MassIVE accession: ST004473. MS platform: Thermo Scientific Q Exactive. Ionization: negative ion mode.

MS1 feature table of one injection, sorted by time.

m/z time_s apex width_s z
311.223 153 1.1e5 3 -
299.026 153 1.1e5 7 -
775.631 153 5.1e4 2 -
104.458 153 4.9e4 7 -
473.384 154 3.2e5 8 -
457.226 154 2.7e5 6 -
182.825 154 2.7e5 3 -
400.306 154 1.8e5 7 -
218.896 154 1.2e5 6 -
747.600 154 1.2e5 6 -
181.992 154 6.2e4 6 -
459.333 154 5.3e4 6 -
180.842 154 3.8e4 6 -
163.896 155 3.3e5 6 -
694.568 155 3.1e5 4 -
271.228 155 3.1e5 5 -
180.827 155 1.7e5 4 -
224.028 155 1.5e5 7 -
669.164 155 1.5e5 5 -
100.869 155 5.2e4 7 -
353.200 155 5.1e4 14 -
165.894 155 4.2e5 5 -
429.195 155 4.0e5 8 -
687.578 155 2.8e5 6 -
659.547 155 1.8e5 5 -
269.249 155 1.7e5 8 -
585.510 155 1.1e5 6 -
100.856 155 5.1e4 8 -
401.291 156 3.8e5 8 -
372.275 156 3.2e5 7 1
100.737 156 2.7e5 8 -
791.552 156 1.5e5 4 -
405.313 156 1.4e5 8 -
405.305 156 7.9e4 4 -
666.536 156 2.9e5 6 -
373.261 156 2.7e5 5 -
78.941 156 1.8e5 6 -
253.145 156 1.5e5 4 -
158.127 156 1.5e5 2 -
496.239 156 1.5e5 6 -
156.103 156 1.1e5 4 -
237.150 156 9.9e4 4 -
94.083 156 5.4e4 6 -
141.056 156 4.8e4 5 -
297.244 157 2.9e5 7 1
511.220 157 2.3e5 10 -
283.418 157 1.5e5 5 -
326.188 157 1.4e5 9 -
225.025 157 1.4e5 7 -
97.450 157 1.2e5 6 -
453.204 157 9.7e4 6 -
390.206 157 7.9e4 7 -
223.134 157 4.8e4 9 -
368.247 157 3.6e5 7 -
255.363 157 3.0e5 7 -
214.108 157 2.4e5 7 -
333.091 157 2.4e5 3 -
371.281 157 1.9e5 5 -
487.400 157 1.7e5 6 -
156.991 157 1.3e5 10 -
407.257 157 1.2e5 4 -
451.306 157 1.1e5 10 -
136.991 157 1.1e5 4 -
377.274 157 1.0e5 10 -
297.047 158 1.8e5 6 -
393.269 158 1.7e5 5 -
293.179 158 1.5e5 15 -
192.049 158 1.4e5 5 -
763.521 158 1.0e5 4 -
95.952 158 9.2e4 4 -
179.038 159 4.2e5 37 -
470.243 159 2.6e5 11 1
413.197 159 1.9e5 7 -
164.035 159 1.4e5 12 -
487.174 159 1.3e5 7 -
137.987 159 1.3e5 6 -
94.030 159 9.8e4 3 -
512.268 159 9.5e4 2 -
142.020 159 9.1e4 6 -
451.206 159 8.9e4 6 -
361.481 159 7.7e4 3 -
160.911 159 7.5e4 3 -
127.076 159 7.3e4 78 -
250.003 159 6.9e4 5 -
389.206 159 2.5e5 6 -
80.894 159 1.2e5 7 -
166.015 159 1.1e5 11 -
443.223 159 1.1e5 6 -
449.173 159 1.0e5 5 -
122.025 159 1.0e5 13 -
347.244 159 9.5e4 5 -
279.124 159 9.1e4 6 -
215.015 159 8.8e4 6 -
627.521 159 8.3e4 7 -
283.192 159 8.2e4 7 -
100.986 159 8.1e4 10 -
309.175 159 7.9e4 11 -
191.108 159 7.8e4 9 -
140.986 159 7.3e4 3 -
660.550 159 6.7e4 3 -
180.030 159 6.4e4 18 -
459.203 159 5.9e4 4 -
144.975 159 5.8e4 7 -
159.064 160 1.9e5 7 -
333.229 160 1.6e5 5 -
403.270 160 1.5e5 5 -
489.171 160 1.4e5 5 -
373.046 160 1.2e5 7 -
132.045 160 1.1e5 6 -
203.083 160 1.0e5 6 -
158.912 160 7.2e4 6 -
199.134 160 6.9e4 9 -
129.050 160 6.7e4 7 -
361.041 160 6.0e4 3 -
192.030 160 5.8e4 6 -
163.076 160 3.7e5 5 1
421.227 160 2.4e5 8 1
98.025 160 1.4e5 79 -
145.087 160 1.2e5 6 -
224.057 160 1.1e5 4 -
156.999 160 9.3e4 14 -
100.934 160 9.1e4 11 -
196.025 160 7.9e4 5 -
409.273 160 7.7e4 3 -
173.118 160 6.8e4 6 -
228.205 160 5.9e4 9 -
227.104 160 5.6e4 6 -
80.965 160 5.4e4 6 -
453.222 160 5.2e4 3 -
156.067 160 4.6e4 24 -
169.123 160 4.2e4 9 -
445.199 161 1.9e5 6 -
132.082 161 1.4e5 5 -
299.259 161 1.2e5 6 -
213.150 161 1.0e5 7 -
210.932 161 8.4e4 9 -
74.024 161 7.8e4 8 -
122.023 161 7.6e4 13 -
107.050 161 7.5e4 14 -
128.045 161 7.0e4 9 -
176.072 161 7.0e4 6 -
212.129 161 5.6e4 5 -
436.291 161 5.5e4 4 -
181.992 161 4.9e4 9 -
524.270 161 4.9e4 5 -
246.982 161 4.8e4 7 -
685.544 161 4.6e4 4 -
157.051 161 4.5e4 26 -
156.005 161 4.4e4 77 -
279.164 161 4.3e4 12 -
254.961 161 4.0e4 14 -
111.045 161 3.8e4 81 -
106.041 161 3.9e5 4 -
130.944 161 2.1e5 11 -
114.936 161 1.9e5 4 -
144.111 161 1.3e5 47 -
155.071 161 1.1e5 4 -
99.009 161 6.9e4 31 -
215.010 161 6.8e4 14 -
149.061 161 6.3e4 7 -
183.066 161 5.9e4 14 -
298.157 161 5.5e4 11 -
94.951 161 5.3e4 14 -
92.051 161 5.2e4 14 -
159.103 161 5.1e4 14 -
110.036 161 4.0e4 38 -
512.289 161 3.6e4 10 -
200.093 162 1.1e5 6 -
213.015 162 9.5e4 8 -
144.067 162 6.6e4 5 -
132.923 162 5.3e4 3 -
165.056 162 5.3e4 8 -
92.975 162 5.2e4 10 -
125.036 162 5.2e4 71 -
151.948 162 5.1e4 6 -
90.028 162 4.6e4 44 -
160.954 162 4.6e4 16 -
77.015 162 4.5e4 17 -
99.047 162 4.1e4 17 -
211.098 162 3.6e4 5 -
149.969 162 3.5e4 3 -
131.071 163 1.6e5 3 -
151.040 163 1.4e5 92 -
181.009 163 1.1e5 18 -
116.934 163 7.8e4 5 -
309.102 163 7.7e4 5 -
197.020 163 7.6e4 22 -
239.129 163 5.8e4 8 -
118.918 163 5.3e4 11 -
278.001 163 3.9e4 13 -
199.007 163 3.9e4 11 -
201.067 163 3.7e4 3 -
315.254 163 3.7e4 13 -
169.098 163 3.9e5 5 -
182.046 163 2.2e5 17 -
99.926 163 7.3e4 10 -
120.045 163 4.3e4 5 -
166.062 163 4.0e4 4 -
266.151 163 4.0e4 20 -
126.056 163 3.9e4 7 -
